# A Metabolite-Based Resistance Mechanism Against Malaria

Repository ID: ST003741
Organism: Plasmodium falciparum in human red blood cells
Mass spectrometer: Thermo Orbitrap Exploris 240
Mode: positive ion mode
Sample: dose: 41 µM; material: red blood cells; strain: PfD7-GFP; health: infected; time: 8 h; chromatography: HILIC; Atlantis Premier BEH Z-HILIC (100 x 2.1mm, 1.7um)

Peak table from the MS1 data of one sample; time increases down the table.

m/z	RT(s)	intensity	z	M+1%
385.1153	49	8.2e4	-	-
629.1724	49	8.2e4	1	39
324.2375	49	7.6e4	-	-
478.1965	49	7.5e4	-	-
279.1797	49	5.6e4	-	-
375.1543	50	4.2e5	1	22
665.2441	50	4.0e5	1	34
228.1954	50	3.5e5	1	11
182.1535	50	1.8e5	-	-
214.1798	50	1.1e5	-	-
480.2124	50	1.1e5	-	-
227.1274	50	6.4e4	-	-
542.2490	50	6.2e4	-	-
404.2061	50	6.1e4	-	-
345.1439	51	5.2e5	1	22
184.0964	51	3.7e5	-	-
244.1903	51	3.6e5	-	-
152.0703	51	3.1e5	-	-
272.1124	51	2.7e5	1	16
226.1798	51	2.7e5	-	-
194.0808	51	2.6e5	-	-
326.2531	51	2.5e5	-	-
200.1641	51	1.1e5	-	-
407.1805	51	1.1e5	-	-
479.2042	51	1.0e5	-	-
438.2591	51	9.1e4	-	-
354.2843	51	8.0e4	-	-
481.2168	51	7.1e4	-	-
242.2838	51	6.0e4	-	-
508.2068	51	5.5e4	-	-
180.1016	51	5.5e4	-	-
377.1700	52	3.8e5	1	27
471.1752	52	2.2e5	1	32
599.2488	52	1.6e5	1	42
540.2331	52	6.9e4	-	-
647.2335	52	6.1e4	-	-
172.1329	53	4.1e5	1	8
316.1174	53	3.7e5	-	-
299.1385	53	3.1e5	1	19
331.1647	53	3.0e5	1	24
378.2016	53	2.8e5	-	-
242.1019	53	2.7e5	-	-
647.2700	53	2.3e5	1	30
240.0862	53	1.8e5	-	-
295.2110	53	1.5e5	-	-
285.1229	53	1.2e5	-	-
212.1641	53	1.2e5	-	-
524.2018	53	1.1e5	-	-
296.2427	53	9.8e4	-	-
186.1485	53	9.6e4	-	-
230.1747	53	9.3e4	-	-
422.2280	53	8.7e4	-	-
325.2480	53	8.1e4	-	-
496.2071	53	7.5e4	-	-
287.1385	53	6.0e4	-	-
528.1967	53	5.6e4	-	-
98.0710	53	4.7e5	-	-
210.1121	53	4.4e5	-	-
355.1258	53	3.1e5	-	-
82.0649	53	2.5e5	-	-
528.2329	53	1.8e5	-	-
421.1598	53	1.4e5	-	-
228.1227	53	1.4e5	-	-
371.0997	53	1.4e5	-	-
198.1485	53	1.4e5	-	-
216.1590	53	1.3e5	-	-
116.1067	53	1.3e5	-	-
631.2753	53	1.3e5	-	-
494.1914	53	1.2e5	-	-
313.1178	53	1.2e5	-	-
663.2646	53	7.7e4	-	-
297.1229	53	6.8e4	-	-
386.3258	54	3.7e5	-	-
372.3102	54	3.3e5	-	-
398.3258	54	2.9e5	-	-
244.1175	54	2.6e5	-	-
331.1282	54	2.6e5	-	-
228.2681	54	2.2e5	-	-
650.4378	54	1.7e5	-	-
176.0703	54	1.7e5	-	-
619.1625	54	1.5e5	-	-
154.0860	54	1.4e5	-	-
395.1805	54	1.1e5	-	-
254.1594	54	1.0e5	-	-
326.2167	54	9.6e4	-	-
649.2494	54	8.4e4	-	-
480.1756	54	7.4e4	-	-
370.2944	54	7.3e4	-	-
347.1230	55	5.1e5	-	-
282.1906	55	4.8e5	-	-
170.1172	55	4.7e5	-	-
298.1854	55	4.2e5	-	-
214.1070	55	4.1e5	-	-
328.2324	55	4.0e5	-	-
230.2474	55	3.6e5	-	-
287.0803	55	3.6e5	-	-
230.1019	55	3.5e5	-	-
349.1388	55	3.4e5	-	-
209.1380	55	3.0e5	-	-
202.1798	55	2.9e5	-	-
